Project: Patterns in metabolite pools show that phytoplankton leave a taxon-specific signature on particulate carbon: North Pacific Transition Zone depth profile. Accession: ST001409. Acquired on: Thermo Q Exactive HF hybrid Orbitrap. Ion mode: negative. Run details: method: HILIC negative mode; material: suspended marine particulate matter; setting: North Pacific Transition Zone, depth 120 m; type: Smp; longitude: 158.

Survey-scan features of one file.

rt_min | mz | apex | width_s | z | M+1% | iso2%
7.97 | 107.933 | 1.5e5 | 81 | - | - | -
7.98 | 136.040 | 1.5e5 | 13 | - | - | -
7.98 | 226.054 | 1.2e5 | 14 | - | - | -
8.00 | 72.992 | 1.5e5 | 11 | - | - | -
8.00 | 213.073 | 1.3e5 | 28 | - | - | -
8.00 | 96.976 | 1.2e5 | 12 | - | - | -
8.03 | 60.957 | 2.8e5 | 14 | - | - | -
8.03 | 88.003 | 1.3e5 | 7 | - | - | -
8.04 | 107.035 | 4.4e5 | 8 | - | - | -
8.04 | 132.056 | 4.2e5 | 19 | - | - | -
8.04 | 348.870 | 2.0e5 | 18 | - | - | -
8.04 | 562.875 | 1.3e5 | 23 | - | - | -
8.04 | 256.237 | 1.2e5 | 14 | - | - | -
8.06 | 194.868 | 1.8e5 | 24 | - | - | -
8.06 | 158.008 | 1.8e5 | 13 | - | - | -
8.06 | 328.906 | 1.2e5 | 12 | - | - | -
8.07 | 127.896 | 1.5e5 | 41 | - | - | -
8.07 | 171.066 | 1.5e5 | 12 | - | - | -
8.07 | 138.019 | 9.9e4 | 4 | - | - | -
8.09 | 98.966 | 2.0e5 | 10 | - | - | -
8.10 | 105.935 | 3.6e5 | 52 | - | - | -
8.10 | 111.055 | 1.7e5 | 7 | - | - | -
8.10 | 89.023 | 1.5e5 | 40 | - | - | -
8.10 | 81.045 | 1.4e5 | 7 | - | - | -
8.10 | 133.984 | 1.3e5 | 15 | - | - | -
8.10 | 134.035 | 1.3e5 | 11 | - | - | -
8.13 | 60.948 | 4.5e5 | 56 | - | - | -
8.13 | 143.034 | 1.8e5 | 13 | - | - | -
8.13 | 148.051 | 1.7e5 | 14 | - | - | -
8.13 | 60.974 | 1.3e5 | 14 | - | - | -
8.15 | 140.965 | 1.5e5 | 16 | - | - | -
8.15 | 61.037 | 1.4e5 | 16 | - | - | -
8.16 | 82.029 | 2.7e5 | 14 | - | - | -
8.19 | 91.039 | 1.1e5 | 5 | - | - | -
8.22 | 60.968 | 2.4e5 | 11 | - | - | -
8.22 | 60.974 | 1.9e5 | 17 | - | - | -
8.22 | 216.831 | 1.2e5 | 12 | - | - | -
8.22 | 138.019 | 1.2e5 | 14 | - | - | -
8.24 | 129.055 | 9.8e4 | 7 | - | - | -
8.25 | 268.071 | 3.7e5 | 103 | - | - | -
8.25 | 268.740 | 9.9e4 | 5 | - | - | -
8.25 | 227.202 | 8.2e4 | 8 | - | - | -
8.27 | 120.056 | 1.6e5 | 13 | - | - | -
8.27 | 117.040 | 1.3e5 | 35 | - | - | -
8.27 | 168.058 | 8.1e4 | 9 | - | - | -
8.28 | 96.959 | 3.1e5 | 26 | - | - | -
8.28 | 72.992 | 1.4e5 | 8 | - | - | -
8.28 | 158.008 | 1.2e5 | 14 | - | - | -
8.30 | 134.981 | 1.3e5 | 14 | - | - | -
8.30 | 133.984 | 1.1e5 | 8 | - | - | -
8.31 | 60.978 | 2.2e5 | 25 | - | - | -
8.31 | 266.741 | 1.2e5 | 7 | - | - | -
8.31 | 306.679 | 1.2e5 | 9 | - | - | -
8.34 | 256.785 | 2.5e5 | 16 | - | - | -
8.34 | 105.045 | 1.8e5 | 6 | - | - | -
8.34 | 171.067 | 1.5e5 | 5 | - | - | -
8.36 | 260.781 | 2.7e5 | 18 | - | - | -
8.37 | 180.826 | 3.8e5 | 8 | - | - | -
8.37 | 111.019 | 1.0e5 | 5 | - | - | -
8.39 | 178.844 | 4.6e5 | 48 | - | - | -
8.39 | 313.696 | 1.8e5 | 15 | - | - | -
8.39 | 112.998 | 1.3e5 | 14 | - | - | -
8.39 | 157.050 | 1.1e5 | 16 | - | - | -
8.40 | 184.822 | 3.2e5 | 10 | - | - | -
8.40 | 221.896 | 1.9e5 | 5 | - | - | -
8.42 | 82.040 | 1.4e5 | 18 | - | - | -
8.44 | 311.698 | 2.1e5 | 7 | - | - | -
8.44 | 249.970 | 1.3e5 | 27 | - | - | -
8.44 | 102.055 | 1.2e5 | 16 | - | - | -
8.45 | 180.842 | 4.5e5 | 49 | - | - | -
8.47 | 61.010 | 1.6e5 | 17 | - | - | -
8.47 | 105.045 | 1.5e5 | 5 | - | - | -
8.48 | 81.045 | 1.7e5 | 10 | - | - | -
8.48 | 94.913 | 1.6e5 | 6 | - | - | -
8.48 | 261.742 | 1.3e5 | 9 | - | - | -
8.51 | 167.053 | 1.1e5 | 7 | - | - | -
8.53 | 266.742 | 1.1e5 | 10 | - | - | -
8.54 | 162.840 | 1.7e5 | 44 | - | - | -
8.57 | 227.558 | 2.7e5 | 78 | - | - | -
8.57 | 158.844 | 1.8e5 | 46 | - | - | -
8.59 | 158.008 | 1.3e5 | 17 | - | - | -
8.60 | 177.869 | 1.8e5 | 13 | - | - | -
8.60 | 322.728 | 1.2e5 | 6 | - | - | -
8.63 | 107.043 | 1.9e5 | 8 | - | - | -
8.63 | 78.954 | 1.6e5 | 9 | - | - | -
8.65 | 307.678 | 4.6e5 | 36 | - | - | -
8.65 | 141.922 | 2.3e5 | 33 | - | - | -
8.65 | 267.736 | 1.6e5 | 23 | - | - | -
8.66 | 123.055 | 2.0e5 | 10 | - | - | -
8.66 | 86.024 | 1.8e5 | 15 | - | - | -
8.66 | 78.905 | 1.7e5 | 21 | - | - | -
8.66 | 112.998 | 1.6e5 | 27 | - | - | -
8.68 | 94.913 | 3.4e5 | 29 | - | - | -
8.68 | 100.985 | 1.4e5 | 15 | - | - | -
8.71 | 160.842 | 3.0e5 | 46 | - | - | -
8.71 | 80.729 | 1.3e5 | 8 | - | - | -
8.72 | 138.906 | 2.2e5 | 29 | - | - | -
8.74 | 115.075 | 4.3e5 | 124 | - | - | -
8.75 | 82.040 | 3.4e5 | 7 | - | - | -
8.75 | 96.911 | 3.3e5 | 32 | - | - | -
8.75 | 124.121 | 1.6e5 | 22 | - | - | -
8.78 | 292.005 | 4.0e5 | 23 | - | - | -
8.78 | 304.681 | 1.0e5 | 7 | - | - | -
8.80 | 128.034 | 2.4e5 | 12 | - | - | -
8.80 | 80.902 | 1.8e5 | 31 | - | - | -
8.80 | 202.821 | 1.3e5 | 26 | - | - | -
8.82 | 200.823 | 1.9e5 | 31 | - | - | -
8.82 | 60.974 | 1.7e5 | 32 | - | - | -
8.82 | 78.931 | 1.6e5 | 12 | - | - | -
8.82 | 177.869 | 1.4e5 | 11 | - | - | -
8.85 | 61.018 | 4.8e5 | 5 | - | - | -
8.85 | 290.007 | 3.6e5 | 31 | - | - | -
8.85 | 61.004 | 2.0e5 | 5 | - | - | -
8.85 | 78.954 | 1.4e5 | 5 | - | - | -
8.86 | 60.957 | 3.8e5 | 45 | - | - | -
8.86 | 80.877 | 2.6e5 | 9 | - | - | -
8.86 | 136.909 | 2.6e5 | 9 | - | - | -
8.86 | 78.881 | 2.3e5 | 6 | - | - | -
8.86 | 80.954 | 1.8e5 | 6 | - | - | -
8.88 | 144.921 | 1.3e5 | 15 | - | - | -
8.89 | 60.957 | 2.9e5 | 25 | - | - | -
8.89 | 88.003 | 1.3e5 | 45 | - | - | -
8.89 | 117.018 | 1.2e5 | 14 | - | - | -
8.91 | 265.738 | 4.7e5 | 37 | - | - | -
8.91 | 81.103 | 1.4e5 | 8 | - | - | -
8.91 | 79.098 | 1.4e5 | 5 | - | - | -
8.91 | 249.970 | 1.3e5 | 54 | - | - | -
8.91 | 110.035 | 1.2e5 | 5 | - | - | -
8.91 | 213.073 | 1.1e5 | 6 | - | - | -
8.91 | 124.051 | 1.0e5 | 5 | - | - | -
8.92 | 61.027 | 3.0e5 | 35 | - | - | -
8.92 | 261.742 | 1.9e5 | 24 | - | - | -
8.92 | 136.051 | 1.5e5 | 20 | - | - | -
8.94 | 227.556 | 2.3e5 | 22 | - | - | -
8.95 | 303.887 | 2.4e5 | 29 | - | - | -
8.95 | 82.029 | 2.2e5 | 30 | - | - | -
8.95 | 64.000 | 1.5e5 | 14 | - | - | -
8.95 | 95.024 | 1.0e5 | 18 | - | - | -
8.97 | 268.732 | 1.8e5 | 36 | - | - | -
8.98 | 145.051 | 3.9e5 | 25 | - | - | -
8.98 | 394.818 | 3.6e5 | 15 | - | - | -
8.98 | 61.036 | 3.0e5 | 14 | - | - | -
8.98 | 85.028 | 1.9e5 | 41 | - | - | -
8.98 | 148.051 | 1.8e5 | 35 | - | - | -
8.98 | 121.051 | 1.8e5 | 15 | - | - | -
8.98 | 267.736 | 1.5e5 | 11 | - | - | -
9.00 | 284.268 | 9.9e4 | 6 | - | - | -
9.01 | 61.036 | 3.0e5 | 12 | - | - | -
9.03 | 298.686 | 3.0e5 | 5 | - | - | -
9.04 | 313.696 | 2.0e5 | 12 | - | - | -
9.04 | 129.091 | 1.3e5 | 32 | - | - | -
9.06 | 256.086 | 2.8e5 | 59 | - | - | -
9.06 | 256.785 | 2.4e5 | 11 | - | - | -
9.06 | 98.024 | 1.1e5 | 11 | - | - | -
9.07 | 184.823 | 3.7e5 | 10 | - | - | -
9.07 | 311.698 | 2.1e5 | 15 | - | - | -
9.07 | 76.969 | 1.5e5 | 34 | - | - | -
9.07 | 95.979 | 1.5e5 | 34 | - | - | -
9.09 | 102.988 | 4.6e5 | 45 | - | - | -
9.09 | 180.827 | 3.6e5 | 14 | - | - | -
9.09 | 221.896 | 1.9e5 | 8 | - | - | -
9.09 | 61.009 | 1.8e5 | 48 | - | - | -
9.09 | 226.054 | 9.2e4 | 6 | - | - | -
9.10 | 258.783 | 3.8e5 | 14 | - | - | -
9.10 | 61.027 | 3.2e5 | 14 | - | - | -
9.10 | 169.098 | 1.0e5 | 11 | - | - | -
9.12 | 61.027 | 2.3e5 | 8 | - | - | -
9.12 | 227.558 | 1.9e5 | 14 | - | - | -
9.12 | 82.040 | 1.7e5 | 40 | - | - | -
9.12 | 268.740 | 9.9e4 | 6 | - | - | -
9.12 | 119.034 | 8.9e4 | 6 | - | - | -
9.13 | 75.993 | 4.4e5 | 73 | - | - | -
9.13 | 260.781 | 2.6e5 | 13 | - | - | -
9.13 | 60.974 | 1.7e5 | 27 | - | - | -
9.13 | 81.045 | 1.1e5 | 9 | - | - | -
9.13 | 124.051 | 1.0e5 | 13 | - | - | -
9.15 | 76.990 | 4.8e5 | 98 | - | - | -
9.15 | 339.905 | 4.5e5 | 12 | - | - | -
9.15 | 304.681 | 1.6e5 | 17 | - | - | -
9.15 | 89.023 | 1.5e5 | 54 | - | - | -
9.15 | 266.741 | 1.3e5 | 24 | - | - | -
9.15 | 302.683 | 1.2e5 | 16 | - | - | -
9.16 | 133.984 | 1.7e5 | 34 | - | - | -
9.16 | 61.005 | 1.4e5 | 20 | - | - | -
9.18 | 134.981 | 2.1e5 | 24 | - | - | -
9.18 | 214.833 | 1.8e5 | 9 | - | - | -
9.19 | 117.040 | 2.0e5 | 33 | - | - | -
9.19 | 101.023 | 1.2e5 | 44 | - | - | -
9.21 | 61.010 | 1.9e5 | 8 | - | - | -
9.21 | 86.024 | 1.5e5 | 27 | - | - | -
9.22 | 190.975 | 1.4e5 | 22 | - | - | -
9.22 | 79.956 | 1.0e5 | 7 | - | - | -
9.22 | 111.055 | 8.4e4 | 8 | - | - | -
9.24 | 255.736 | 2.6e5 | 9 | - | - | -
9.24 | 221.801 | 1.3e5 | 7 | - | - | -
9.24 | 225.796 | 8.9e4 | 7 | - | - | -
9.24 | 102.055 | 8.6e4 | 20 | - | - | -
9.25 | 90.970 | 4.6e5 | 53 | - | - | -
9.25 | 261.730 | 3.5e5 | 7 | - | - | -
9.25 | 212.835 | 1.7e5 | 8 | - | - | -
9.25 | 117.018 | 1.2e5 | 4 | - | - | -
9.27 | 116.928 | 1.1e5 | 8 | - | - | -
9.28 | 127.896 | 2.1e5 | 13 | - | - | -
9.28 | 157.015 | 2.0e5 | 16 | - | - | -
9.28 | 223.798 | 1.2e5 | 8 | - | - | -
9.28 | 182.810 | 8.8e4 | 7 | - | - | -
9.30 | 158.008 | 1.3e5 | 20 | - | - | -
9.30 | 213.073 | 9.5e4 | 9 | - | - | -
9.30 | 169.098 | 9.3e4 | 13 | - | - | -
9.31 | 217.779 | 1.6e5 | 14 | - | - | -
9.31 | 68.013 | 1.5e5 | 11 | - | - | -
9.33 | 215.781 | 4.7e5 | 11 | - | - | -
9.33 | 180.812 | 4.3e5 | 15 | - | - | -
9.33 | 125.899 | 4.2e5 | 8 | - | - | -
9.33 | 211.786 | 3.9e5 | 10 | - | - | -
9.33 | 114.019 | 1.1e5 | 13 | - | - | -
9.33 | 100.960 | 9.0e4 | 17 | - | - | -
9.33 | 156.000 | 8.4e4 | 7 | - | - | -
9.34 | 100.039 | 8.7e4 | 5 | - | - | -
9.34 | 111.019 | 5.8e4 | 9 | - | - | -
9.37 | 256.237 | 6.5e4 | 9 | - | - | -
9.39 | 129.055 | 1.2e5 | 19 | - | - | -
9.39 | 129.091 | 1.1e5 | 15 | - | - | -
9.39 | 286.037 | 1.1e5 | 7 | - | - | -
9.41 | 227.556 | 1.8e5 | 22 | - | - | -
9.41 | 72.992 | 9.8e4 | 8 | - | - | -
9.42 | 60.948 | 2.5e5 | 24 | - | - | -
9.42 | 110.925 | 2.2e5 | 7 | - | - | -
9.42 | 130.040 | 1.7e5 | 11 | - | - | -
9.44 | 173.828 | 2.2e5 | 15 | - | - | -
9.47 | 182.824 | 6.4e4 | 6 | - | - | -
9.48 | 136.891 | 2.0e5 | 36 | - | - | -
9.48 | 61.036 | 1.9e5 | 19 | - | - | -
9.48 | 118.903 | 7.6e4 | 19 | - | - | -
9.50 | 98.024 | 1.2e5 | 24 | - | - | -
9.50 | 74.961 | 9.1e4 | 11 | - | - | -
9.51 | 260.981 | 2.7e5 | 12 | - | - | -
9.51 | 258.983 | 2.3e5 | 14 | - | - | -
9.51 | 135.894 | 8.5e4 | 21 | - | - | -
9.56 | 61.027 | 2.6e5 | 20 | - | - | -
9.56 | 176.836 | 1.7e5 | 19 | - | - | -
9.56 | 60.974 | 1.3e5 | 25 | - | - | -
9.57 | 132.056 | 4.7e5 | 4 | - | - | -
9.57 | 93.008 | 8.1e4 | 9 | - | - | -
9.59 | 138.859 | 2.0e5 | 56 | - | - | -
9.59 | 257.939 | 1.9e5 | 29 | - | - | -
9.59 | 60.957 | 1.9e5 | 26 | - | - | -
9.59 | 150.950 | 1.7e5 | 20 | - | - | -
9.59 | 82.029 | 1.1e5 | 11 | - | - | -
9.59 | 137.940 | 8.9e4 | 34 | - | - | -
9.60 | 93.960 | 2.2e5 | 56 | - | - | -
9.60 | 227.558 | 1.2e5 | 12 | - | - | -
9.60 | 122.951 | 1.0e5 | 38 | - | - | -
9.62 | 174.839 | 2.8e5 | 20 | - | - | -
9.62 | 61.010 | 1.2e5 | 6 | - | - | -
9.63 | 172.841 | 1.6e5 | 18 | - | - | -
9.65 | 61.002 | 3.2e5 | 7 | - | - | -
9.65 | 72.992 | 1.0e5 | 51 | - | - | -
9.65 | 289.070 | 7.6e4 | 12 | - | - | -
9.65 | 143.034 | 7.5e4 | 12 | - | - | -
9.66 | 132.983 | 2.5e5 | 12 | - | - | -
9.66 | 152.947 | 1.2e5 | 22 | - | - | -
9.66 | 197.808 | 6.6e4 | 13 | - | - | -
9.68 | 120.954 | 2.1e5 | 42 | - | - | -
9.68 | 96.954 | 1.1e5 | 19 | - | - | -
9.68 | 117.018 | 7.3e4 | 21 | - | - | -
9.69 | 115.075 | 2.0e5 | 28 | - | - | -
9.69 | 206.846 | 1.8e5 | 70 | - | - | -
9.69 | 61.027 | 1.5e5 | 19 | - | - | -
9.69 | 208.843 | 1.4e5 | 41 | - | - | -
9.69 | 95.979 | 5.6e4 | 11 | - | - | -
9.71 | 96.987 | 4.7e4 | 68 | - | - | -
9.72 | 74.961 | 7.3e4 | 9 | - | - | -
9.74 | 225.813 | 8.6e4 | 21 | - | - | -
9.74 | 170.996 | 8.6e4 | 6 | - | - | -
9.74 | 99.019 | 6.5e4 | 15 | - | - | -
9.74 | 94.913 | 4.8e4 | 5 | - | - | -
9.75 | 226.809 | 2.7e5 | 26 | 1 | 27 | 55
9.75 | 95.024 | 7.5e4 | 14 | - | - | -
9.77 | 131.036 | 2.0e5 | 12 | - | - | -
9.77 | 171.067 | 1.3e5 | 10 | - | - | -
9.77 | 204.849 | 1.2e5 | 26 | - | - | -
9.77 | 148.051 | 1.2e5 | 4 | - | - | -
9.77 | 306.001 | 8.5e4 | 22 | - | - | -
9.78 | 132.056 | 2.9e5 | 13 | - | - | -
9.78 | 93.008 | 1.0e5 | 13 | - | - | -
9.80 | 155.910 | 3.9e5 | 54 | - | - | -
9.80 | 222.815 | 2.1e5 | 20 | - | - | -
9.80 | 107.024 | 1.2e5 | 13 | - | - | -
9.80 | 108.936 | 9.9e4 | 42 | - | - | -
9.80 | 114.019 | 7.1e4 | 12 | - | - | -
9.81 | 145.051 | 3.6e5 | 5 | - | - | -
9.81 | 224.812 | 3.6e5 | 23 | - | - | -
9.81 | 92.024 | 2.6e5 | 6 | - | - | -
9.81 | 91.029 | 2.1e5 | 5 | - | - | -
9.81 | 65.013 | 2.0e5 | 8 | - | - | -
9.81 | 134.035 | 2.0e5 | 11 | - | - | -
9.81 | 136.051 | 1.6e5 | 11 | - | - | -
9.81 | 120.056 | 1.5e5 | 12 | - | - | -
9.81 | 82.029 | 1.4e5 | 15 | - | - | -
9.81 | 163.062 | 1.4e5 | 12 | - | - | -
9.81 | 159.067 | 1.3e5 | 17 | - | - | -
9.81 | 130.040 | 1.3e5 | 6 | - | - | -
9.81 | 110.035 | 1.2e5 | 12 | - | - | -
9.81 | 122.035 | 1.2e5 | 12 | - | - | -
9.81 | 124.051 | 1.2e5 | 15 | - | - | -
9.81 | 121.051 | 1.2e5 | 25 | - | - | -
9.81 | 125.035 | 1.0e5 | 10 | - | - | -
9.81 | 175.062 | 1.0e5 | 6 | - | - | -
9.81 | 60.976 | 7.7e4 | 7 | - | - | -
9.83 | 186.882 | 1.9e5 | 54 | - | - | -
9.83 | 227.553 | 1.0e5 | 33 | - | - | -
9.83 | 223.816 | 7.2e4 | 10 | - | - | -
9.83 | 304.004 | 6.4e4 | 29 | - | - | -
9.83 | 173.046 | 5.8e4 | 9 | - | - | -
9.83 | 322.729 | 4.2e4 | 9 | - | - | -
9.84 | 96.953 | 9.1e4 | 14 | - | - | -
9.84 | 60.975 | 5.5e4 | 6 | - | - | -
9.86 | 196.801 | 2.8e5 | 77 | - | - | -
9.88 | 118.040 | 1.2e5 | 5 | - | - | -
9.88 | 133.051 | 1.1e5 | 9 | - | - | -
9.88 | 171.914 | 8.1e4 | 22 | - | - | -
9.88 | 197.068 | 4.0e4 | 6 | - | - | -
9.88 | 137.035 | 3.7e4 | 9 | - | - | -
9.89 | 157.908 | 2.6e5 | 52 | - | - | -
9.89 | 172.911 | 8.1e4 | 19 | - | - | -
9.89 | 210.840 | 6.4e4 | 12 | - | - | -
9.89 | 171.139 | 5.3e4 | 13 | - | - | -
9.91 | 170.913 | 2.0e5 | 58 | - | - | -
9.92 | 94.924 | 3.2e5 | 26 | - | - | -
9.92 | 61.017 | 2.6e5 | 9 | - | - | -
9.92 | 188.879 | 2.3e5 | 47 | - | - | -
9.92 | 116.928 | 4.3e4 | 7 | - | - | -
9.94 | 194.804 | 3.9e5 | 84 | - | - | -
9.94 | 170.833 | 3.4e4 | 5 | - | - | -
9.95 | 168.916 | 2.3e5 | 52 | - | - | -
9.95 | 339.981 | 5.8e4 | 15 | - | - | -
9.95 | 226.054 | 5.4e4 | 7 | - | - | -
9.97 | 60.870 | 2.3e5 | 8 | - | - | -
9.97 | 187.883 | 5.3e4 | 38 | - | - | -
9.98 | 197.808 | 1.9e5 | 5 | - | - | -
9.98 | 61.027 | 1.1e5 | 10 | - | - | -
9.98 | 214.859 | 1.1e5 | 54 | - | - | -
9.98 | 208.934 | 6.3e4 | 21 | - | - | -
9.98 | 259.937 | 4.1e4 | 15 | - | - | -
10.00 | 227.557 | 7.0e4 | 19 | - | - | -
10.00 | 117.018 | 5.7e4 | 14 | - | - | -
10.01 | 143.034 | 3.2e4 | 5 | - | - | -
10.03 | 100.970 | 1.1e5 | 44 | - | - | -
10.03 | 171.066 | 1.0e5 | 5 | - | - | -
10.03 | 61.010 | 4.6e4 | 7 | - | - | -
10.03 | 105.045 | 4.5e4 | 15 | - | - | -
10.03 | 114.019 | 3.9e4 | 37 | - | - | -
10.04 | 94.924 | 3.9e5 | 5 | - | - | -
10.04 | 68.013 | 1.2e5 | 7 | - | - | -
10.04 | 65.997 | 1.1e5 | 8 | - | - | -
10.04 | 122.035 | 8.4e4 | 6 | - | - | -
10.04 | 159.905 | 8.2e4 | 36 | - | - | -
10.04 | 163.062 | 6.3e4 | 7 | - | - | -
10.04 | 111.019 | 6.2e4 | 6 | - | - | -
10.04 | 95.024 | 5.9e4 | 13 | - | - | -
10.04 | 207.847 | 5.6e4 | 22 | - | - | -
10.04 | 125.035 | 5.2e4 | 6 | - | - | -
10.04 | 227.551 | 4.6e4 | 9 | - | - | -
10.06 | 216.856 | 5.9e4 | 40 | - | - | -
10.06 | 156.911 | 5.6e4 | 17 | - | - | -
10.07 | 169.098 | 5.7e4 | 26 | - | - | -
10.07 | 96.920 | 5.6e4 | 20 | - | - | -
10.09 | 212.862 | 9.0e4 | 41 | - | - | -
10.10 | 60.870 | 1.6e5 | 16 | - | - | -
10.10 | 189.880 | 5.7e4 | 27 | - | - | -
10.12 | 97.972 | 4.3e5 | 78 | - | - | -
10.12 | 192.806 | 1.9e5 | 76 | - | - | -
10.12 | 127.050 | 1.1e5 | 12 | - | - | -
10.12 | 198.799 | 7.8e4 | 40 | - | - | -
10.13 | 190.877 | 1.0e5 | 44 | - | - | -
10.13 | 60.974 | 4.3e4 | 10 | - | - | -
10.13 | 222.970 | 3.4e4 | 5 | - | - | -
10.15 | 170.996 | 1.4e5 | 27 | - | - | -
10.15 | 101.023 | 5.6e4 | 21 | - | - | -
10.15 | 61.009 | 4.1e4 | 19 | - | - | -
10.16 | 187.097 | 1.1e5 | 10 | - | - | -
10.18 | 60.957 | 7.6e4 | 16 | - | - | -
10.21 | 60.983 | 1.9e5 | 7 | - | - | -
10.21 | 65.013 | 5.7e4 | 6 | - | - | -
10.21 | 97.215 | 4.1e4 | 31 | - | - | -
10.23 | 155.001 | 1.3e5 | 11 | - | - | -
10.23 | 245.044 | 4.3e4 | 21 | - | - | -
10.23 | 96.723 | 3.8e4 | 26 | - | - | -
10.24 | 115.920 | 7.0e4 | 64 | - | - | -
10.24 | 86.024 | 4.2e4 | 13 | - | - | -
10.24 | 108.019 | 3.8e4 | 18 | - | - | -
10.26 | 96.921 | 7.9e4 | 15 | - | - | -
10.26 | 142.916 | 5.7e4 | 13 | - | - | -
10.26 | 226.054 | 3.1e4 | 10 | - | - | -
10.26 | 115.003 | 2.7e4 | 6 | - | - | -
10.27 | 131.036 | 1.2e5 | 5 | - | - | -
10.27 | 143.034 | 4.1e4 | 15 | - | - | -
10.27 | 175.062 | 3.7e4 | 11 | - | - | -
10.27 | 162.067 | 3.0e4 | 8 | - | - | -
